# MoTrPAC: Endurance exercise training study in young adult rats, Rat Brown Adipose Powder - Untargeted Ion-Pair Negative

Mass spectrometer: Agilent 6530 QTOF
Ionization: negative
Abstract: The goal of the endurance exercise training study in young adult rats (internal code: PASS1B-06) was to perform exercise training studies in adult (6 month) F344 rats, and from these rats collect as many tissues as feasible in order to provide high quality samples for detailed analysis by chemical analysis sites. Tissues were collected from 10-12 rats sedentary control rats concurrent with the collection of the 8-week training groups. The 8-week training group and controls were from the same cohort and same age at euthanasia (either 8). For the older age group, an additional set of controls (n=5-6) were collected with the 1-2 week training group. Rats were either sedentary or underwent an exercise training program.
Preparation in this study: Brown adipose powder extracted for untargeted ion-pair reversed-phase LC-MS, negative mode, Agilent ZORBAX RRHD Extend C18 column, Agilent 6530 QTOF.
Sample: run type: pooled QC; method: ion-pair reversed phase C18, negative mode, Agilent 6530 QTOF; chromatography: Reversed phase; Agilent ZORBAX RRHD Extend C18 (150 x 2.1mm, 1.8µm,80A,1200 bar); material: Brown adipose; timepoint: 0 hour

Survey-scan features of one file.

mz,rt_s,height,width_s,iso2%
480.880,330,2.4e3,23,-
530.920,330,2.1e3,72,-
252.968,330,2.0e3,6,-
648.199,331,5.9e3,6,-
462.925,332,2.4e3,54,-
527.913,332,2.1e3,16,-
355.041,335,3.9e3,5,-
362.291,335,3.6e3,6,-
241.083,335,3.2e3,4,-
388.978,335,2.0e3,5,-
372.965,336,3.6e3,5,-
433.175,336,2.8e3,6,-
334.978,336,2.1e3,18,-
492.953,336,2.0e3,17,-
485.032,337,3.6e3,8,-
258.864,337,2.6e3,8,-
214.989,337,2.3e3,6,-
165.140,337,2.1e3,5,-
160.940,337,1.9e3,7,-
366.923,339,2.0e3,56,-
227.919,339,2.0e3,9,-
586.934,339,2.0e3,43,-
451.948,339,1.8e3,20,-
118.925,340,5.4e3,35,-
292.992,340,2.6e3,42,-
268.939,340,1.9e3,8,-
701.111,341,2.1e3,5,-
464.920,341,2.0e3,41,-
574.955,341,2.0e3,8,-
394.957,341,1.9e3,19,-
432.952,341,1.8e3,27,-
232.976,342,6.2e3,24,-
730.203,342,4.6e3,5,-
422.932,342,3.8e3,41,-
748.126,342,3.4e3,5,-
192.960,342,2.4e3,12,-
406.097,342,2.2e3,4,-
377.004,342,2.0e3,6,-
288.949,343,2.5e3,10,-
452.955,343,2.1e3,5,-
173.010,344,6.9e3,5,-
481.954,344,5.6e3,8,-
302.066,344,5.2e3,4,-
511.028,344,5.0e3,5,-
303.952,344,3.8e3,7,-
399.029,344,3.6e3,6,-
496.025,344,3.5e3,5,-
380.029,344,3.3e3,5,-
464.031,344,3.3e3,5,-
475.009,344,2.9e3,6,-
445.976,344,2.8e3,7,-
504.934,344,2.7e3,42,-
436.951,344,2.6e3,11,-
352.980,344,2.6e3,6,-
521.045,344,2.4e3,6,-
413.001,344,2.3e3,10,-
493.016,344,2.2e3,4,-
521.960,344,2.2e3,10,-
317.971,344,2.2e3,10,-
557.992,344,2.0e3,5,-
99.009,344,1.9e3,6,-
587.935,344,1.9e3,10,-
363.973,345,3.9e3,8,-
586.096,345,2.6e3,4,-
142.998,345,2.6e3,10,-
436.943,345,2.5e3,8,-
554.981,345,2.3e3,7,-
563.950,345,2.1e3,6,-
530.931,345,1.9e3,7,-
483.953,345,1.9e3,5,-
397.032,345,1.9e3,5,-
312.095,345,1.9e3,6,-
251.974,348,5.2e3,27,-
516.954,348,2.2e3,7,-
451.950,348,2.1e3,14,-
409.960,348,1.9e3,64,-
263.994,349,4.4e3,30,-
415.980,349,3.6e3,41,-
211.959,349,2.9e3,23,-
115.921,350,4.8e3,22,-
209.963,350,2.5e3,22,-
171.945,350,2.4e3,16,-
306.085,350,2.0e3,4,-
100.934,351,6.2e3,14,-
102.976,351,6.1e3,11,-
131.946,351,4.2e3,5,-
201.958,351,4.0e3,20,-
119.036,352,4.4e3,4,-
181.012,352,2.0e3,7,-
296.187,352,1.9e3,5,-
321.964,353,2.1e3,6,-
308.099,354,7.2e3,7,-
632.204,355,2.9e3,5,-
396.115,355,2.3e3,10,-
228.946,356,5.3e3,9,-
419.966,356,3.6e3,4,-
401.059,356,3.1e3,5,-
483.980,356,3.0e3,3,-
419.069,356,2.3e3,6,-
406.076,356,2.2e3,4,-
